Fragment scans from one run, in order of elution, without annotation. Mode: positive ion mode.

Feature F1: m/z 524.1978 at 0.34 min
mz,intensity
119.0491,43
123.0434,107
136.0747,662
137.0782,64
147.0437,75
165.0542,920
166.0580,78
182.0805,999
183.0838,94

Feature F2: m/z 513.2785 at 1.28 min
mz,intensity
115.0861,41
133.0584,49
209.0898,86
212.0919,64
226.1187,56
229.1177,54
240.1505,42
246.1440,57
251.1142,75
268.1402,164
269.1395,39
286.1515,134
287.1523,38
320.1323,35
365.1553,38
366.1414,77
382.1855,30
383.1694,71
400.1938,599
401.1980,156
513.2788,999

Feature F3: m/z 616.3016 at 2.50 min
mz,intensity
125.9936,90
289.9394,89
331.9638,102
352.9462,73
373.9572,77
393.9708,355
413.9725,183
415.9718,203
455.9785,209
457.9794,74
475.9906,237
477.9910,358
495.9960,84
526.7648,92
540.0046,999
558.0181,472

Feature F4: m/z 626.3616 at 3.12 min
mz,intensity
268.1390,48
365.1567,67
477.9899,41
513.2779,53
541.0091,96
622.0286,47
623.0317,999
624.0337,246
626.3630,587

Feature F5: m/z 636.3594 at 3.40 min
mz,intensity
110.0716,362
183.1494,419
205.1177,335
208.1083,310
209.0946,146
211.1445,260
252.1075,366
294.1797,376
322.1754,251
334.1873,133
363.2090,330
363.7031,200
365.2131,192
392.2304,179
393.2140,299
394.2157,138
415.2538,205
420.2296,999
420.7308,400
421.2284,155
448.2293,371
468.7567,241
469.2496,160
469.7507,132
525.8047,151
588.3487,360
627.3544,266
627.8611,244

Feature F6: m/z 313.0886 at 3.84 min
mz,intensity
92.0499,188
108.0438,281
127.0455,41
149.0592,51
154.0591,122
155.0670,94
156.0105,463
156.0768,999
157.0807,60
173.0576,97
218.0218,75
230.0766,54
245.1026,154
311.0795,247

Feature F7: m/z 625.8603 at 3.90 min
mz,intensity
477.9869,42
540.0074,95
541.0105,92
558.0170,43
622.0299,423
623.0327,999
624.0339,170

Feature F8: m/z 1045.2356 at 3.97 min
mz,intensity
132.0760,310
197.1277,218
205.1175,247
226.0810,235
230.1123,276
243.1083,999
280.1635,320
298.1759,338
372.1505,891
408.2233,276
415.2565,215
426.2362,492
485.2343,607
572.3291,493
572.8310,342
598.3207,375
644.8348,404
645.3358,316
701.3761,461
701.8769,230
729.4012,221
782.9100,404
783.4067,277
784.9437,536
785.4432,392
862.4733,418
996.0285,218
1045.2341,221

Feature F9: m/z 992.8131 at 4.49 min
mz,intensity
136.0751,651
169.1330,622
183.1480,382
197.1272,848
205.1171,676
211.1431,335
230.1128,391
280.1646,788
282.1805,368
298.1754,594
325.1862,442
365.2061,437
396.2238,423
426.2339,614
448.2295,388
495.2929,501
538.8251,364
572.3309,999
572.8307,670
603.3478,674
603.8497,490
608.3773,563
659.8892,398
660.3927,372
721.4616,559
729.4061,538
834.5451,319
862.4787,687

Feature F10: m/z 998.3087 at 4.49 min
mz,intensity
101.0699,316
136.0742,241
169.1329,460
183.1478,323
197.1282,639
204.0880,272
205.1197,339
211.1425,265
280.1649,346
282.1805,256
298.1756,258
325.1856,389
396.2249,300
415.2566,312
424.2558,332
426.2338,336
448.2320,321
495.2916,363
509.3097,234
538.8251,280
572.3298,463
572.8320,381
603.3426,308
608.3752,347
659.8890,256
721.4565,276
862.4744,304
998.3095,999

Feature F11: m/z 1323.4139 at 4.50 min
mz,intensity
169.1333,128
197.1287,248
296.1949,120
325.1864,228
396.2235,168
415.2593,66
424.2541,226
495.2921,312
496.2939,85
509.3077,142
529.2982,56
580.3861,69
608.3771,237
609.3822,91
622.3893,90
666.3582,103
721.4580,229
722.4659,96
784.9388,67
785.4393,74
834.5461,144
835.5410,60
862.4787,132
1118.1383,57
1143.6429,92
1199.6849,66
1200.1788,58
1323.4114,999

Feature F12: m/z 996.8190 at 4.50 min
mz,intensity
110.0705,339
136.0755,642
169.1328,825
183.1495,579
197.1273,999
205.1182,748
211.1449,464
230.1144,462
280.1649,785
282.1794,478
298.1765,571
325.1863,462
396.2233,467
415.2516,369
424.2560,493
426.2376,684
448.2311,477
495.2915,496
509.3105,340
572.3303,678
572.8300,847
603.3474,548
603.8537,459
608.3776,651
721.4626,478
729.4034,596
862.4790,668
863.4898,446

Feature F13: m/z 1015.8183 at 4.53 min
mz,intensity
136.0747,231
143.1175,715
169.1330,696
171.1119,305
183.1486,253
197.1277,498
205.1170,419
211.1438,272
268.1664,259
280.1637,266
282.1806,295
325.1864,999
396.2227,660
415.2552,251
426.2361,330
448.2307,252
509.3072,520
572.3295,472
572.8333,369
622.3911,403
729.4031,238
862.4774,434
863.4854,231
973.0411,241
973.2900,511
973.5400,607
973.7933,395
974.0411,249

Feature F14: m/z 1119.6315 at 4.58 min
mz,intensity
183.1487,68
198.1228,111
226.1176,762
227.1189,106
309.1517,73
323.1712,162
327.1661,82
341.1813,999
342.1838,193
355.2358,86
436.2561,121
440.2494,113
511.2868,186
512.2959,70
533.3096,103
624.3694,112
697.3666,101
719.3925,81
887.4747,189
888.4731,86
905.4877,196
906.4943,134
946.5370,66
999.0593,66
999.5721,69
1051.5968,151
1052.5996,95
1059.6259,69

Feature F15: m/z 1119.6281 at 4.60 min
mz,intensity
198.1211,89
226.1177,769
227.1216,105
309.1554,107
323.1721,109
324.1556,65
327.1666,144
341.1817,999
342.1853,196
355.2368,61
436.2572,78
440.2482,63
511.2890,173
512.2965,76
533.3034,78
624.3692,149
697.3759,77
719.3858,80
887.4822,171
888.4907,61
905.4838,198
906.4897,71
946.5415,66
952.5283,60
1051.5923,140
1052.6012,103
1053.5933,65
1059.6179,75

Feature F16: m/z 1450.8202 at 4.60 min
mz,intensity
164.1048,115
183.1487,75
211.1443,66
277.1908,723
278.1949,65
291.1711,73
305.1858,999
306.1880,181
313.2110,106
323.1952,66
341.2062,125
402.2345,89
453.2404,77
487.3297,73
515.3232,670
516.3226,162
552.3121,100
666.3587,65
862.4736,108
863.4833,79
1144.6625,69
1437.0645,156
1437.3040,185
1437.5546,259
1437.8073,260
1438.0635,169
1438.3116,139
1438.5548,82

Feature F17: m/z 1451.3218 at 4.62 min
mz,intensity
164.1072,136
183.1472,90
200.1282,81
211.1443,48
218.1390,68
277.1905,784
278.1949,172
305.1851,999
306.1905,196
310.2141,47
313.2129,112
323.1991,67
341.2061,107
354.1762,55
402.2398,105
415.2566,51
433.2827,67
453.2472,69
515.3243,578
516.3247,205
552.3145,150
666.3689,46
862.4731,67
1437.0748,120
1437.3145,237
1437.5610,248
1437.8083,195
1438.0592,135

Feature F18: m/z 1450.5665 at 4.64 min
mz,intensity
164.1055,166
183.1451,77
200.1275,78
211.1428,82
277.1897,842
278.1934,103
295.2004,86
305.1854,999
306.1897,212
310.2141,74
313.2149,90
323.1959,76
341.2065,86
402.2364,103
515.3212,658
516.3233,182
552.3104,86
666.3589,103
862.4802,123
940.0414,68
940.5291,83
1436.8113,75
1437.0602,149
1437.3119,210
1437.5573,324
1437.8125,270
1438.0587,171
1438.3121,146

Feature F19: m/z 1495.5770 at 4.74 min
mz,intensity
183.1494,432
211.1427,400
226.1195,273
227.1722,536
255.1705,782
263.1753,230
291.1710,267
311.1960,818
321.1816,411
339.1919,652
352.2237,506
354.1762,446
436.2444,999
437.2475,310
453.2443,571
465.3076,485
501.3047,380
521.3346,232
531.3181,376
537.2678,226
549.3282,467
552.3153,873
553.3209,227
784.9432,343
785.4474,250
862.4854,341
1143.6593,338
1308.7341,259

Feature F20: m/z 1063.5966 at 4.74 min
mz,intensity
183.1490,78
198.1227,52
226.1172,404
227.1215,54
230.1120,51
248.1243,46
327.1655,75
328.1486,62
345.1766,999
346.1800,152
436.2585,228
437.2569,68
555.3179,77
697.3789,45
780.4260,110
781.4276,49
856.0089,44

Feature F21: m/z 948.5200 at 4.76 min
mz,intensity
110.0710,154
157.0981,108
183.1483,199
185.0918,331
211.1432,341
226.1187,132
242.1137,91
245.1264,110
268.1292,870
269.1322,120
286.1396,999
287.1424,144
326.2075,286
327.2048,92
339.2045,115
353.2182,100
363.2018,113
371.2303,319
372.2316,105
381.2131,584
382.2181,123
399.2240,531
400.2274,124
439.2902,105
507.2245,303
508.2297,110
845.4145,114
948.5201,465

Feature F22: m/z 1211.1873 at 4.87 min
mz,intensity
183.1482,72
211.1433,95
226.1175,304
244.1656,130
309.1564,78
323.1729,145
327.1668,150
436.2574,289
437.2571,79
440.2492,113
452.2859,67
469.2764,218
470.2441,76
511.2872,238
512.2932,79
624.3703,190
687.3818,999
687.8845,743
688.3829,385
688.8837,91
697.3730,100
721.4290,65
855.9969,65
905.4935,78
1059.6218,102
1060.6245,66
1204.1785,96
1204.6775,104

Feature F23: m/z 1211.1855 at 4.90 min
mz,intensity
183.1491,114
211.1429,137
226.1173,415
244.1634,168
309.1540,91
323.1705,146
327.1665,207
408.2570,67
436.2565,243
437.2581,100
440.2487,106
469.2759,154
470.2456,72
493.2769,68
511.2885,230
598.2944,69
624.3708,161
687.3826,999
687.8830,772
688.3866,313
688.8808,114
697.3759,66
698.3753,65
744.4206,77
856.4974,69
1059.6240,82
1204.1818,72
1204.6781,86

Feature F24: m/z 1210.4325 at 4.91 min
mz,intensity
183.1474,56
211.1436,65
226.1186,307
244.1632,95
309.1561,84
323.1714,105
327.1675,128
422.2362,64
436.2555,230
437.2572,54
440.2464,62
469.2765,125
511.2847,152
512.2869,72
598.3030,64
624.3686,97
687.3821,999
687.8842,627
688.3848,297
688.8874,96
689.3918,57
697.3741,54
856.4990,66
946.5287,71
1049.5608,61
1059.6281,75
1204.6729,71
1205.1675,81

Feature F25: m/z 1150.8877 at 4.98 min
mz,intensity
183.1471,121
198.1210,110
226.1198,990
227.1249,104
244.1293,428
245.1333,98
323.1718,331
324.1586,119
327.1682,126
341.1811,999
342.1850,156
436.2549,232
440.2565,119
511.2878,216
533.3030,193
598.2968,84
624.3672,166
625.3680,85
697.3676,141
719.3917,92
806.4232,91
887.4728,146
888.4816,90
905.4833,185
906.5049,116
1059.6335,91
1060.6310,91
1148.6287,128

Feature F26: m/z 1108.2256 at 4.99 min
mz,intensity
110.0710,42
115.0869,67
183.1470,103
198.1238,57
211.1442,118
226.1191,526
248.1255,43
323.1720,67
327.1681,60
328.1552,66
339.2061,83
345.1778,999
346.1766,174
408.2642,81
436.2571,255
437.2590,90
452.2920,41
470.2343,61
485.2875,44
555.3146,151
556.3215,59
598.3074,94
640.3805,64
640.8776,49
697.3627,41
780.4212,154
781.4303,70

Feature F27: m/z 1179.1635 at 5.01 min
mz,intensity
116.0707,64
183.1472,81
198.1240,96
211.1441,89
226.1182,789
227.1188,113
309.1539,76
323.1693,197
324.1590,71
327.1669,103
341.1817,999
342.1855,231
436.2555,186
440.2466,74
511.2896,156
512.2876,55
533.3057,90
565.3171,55
598.3014,62
624.3715,128
697.3757,57
719.3864,74
887.4767,97
888.4822,75
905.4896,195
906.4941,113
946.5398,65
1059.6219,91

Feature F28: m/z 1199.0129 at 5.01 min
mz,intensity
183.1479,146
211.1436,180
226.1183,581
244.1637,127
309.1541,119
323.1725,216
327.1670,200
408.2637,102
422.2379,114
436.2556,537
437.2580,132
440.2495,140
469.2775,256
470.2439,99
511.2882,278
598.3028,154
624.3727,262
640.3779,138
687.3843,999
687.8837,823
688.3855,438
688.8856,124
697.3663,121
834.5110,93
946.5353,153
1059.6261,224
1060.6252,138
1190.4189,108

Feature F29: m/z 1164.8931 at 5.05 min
mz,intensity
101.0701,136
183.1487,360
198.1242,195
211.1445,446
226.1180,999
244.1297,227
323.1723,369
327.1668,294
345.1772,595
346.1823,164
354.1774,206
408.2626,280
426.2376,142
436.2544,744
437.2548,184
440.2512,156
470.2455,188
511.2879,361
598.3028,216
624.3753,323
687.3824,592
687.8846,394
688.3872,167
697.3769,240
946.5353,185
1059.6244,219
1143.6561,197
1144.6591,137

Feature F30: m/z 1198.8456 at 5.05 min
mz,intensity
183.1481,204
198.1223,128
211.1433,208
226.1184,619
227.1224,121
244.1624,150
309.1535,148
323.1720,223
327.1657,251
408.2601,150
436.2557,518
440.2514,133
469.2752,224
470.2459,140
511.2882,359
598.3000,205
624.3743,283
625.3734,131
640.3760,131
687.3829,999
687.8842,884
688.3876,362
688.8896,126
697.3752,135
721.4236,107
946.5328,140
1059.6226,236
1060.6268,151

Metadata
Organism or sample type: Homo sapiens
MS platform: maXis
Study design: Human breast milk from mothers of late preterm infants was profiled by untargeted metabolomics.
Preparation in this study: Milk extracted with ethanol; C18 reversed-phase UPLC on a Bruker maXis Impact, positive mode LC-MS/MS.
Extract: ethanol
Material: breast milk
Method: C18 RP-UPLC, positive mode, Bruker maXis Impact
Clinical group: healthy
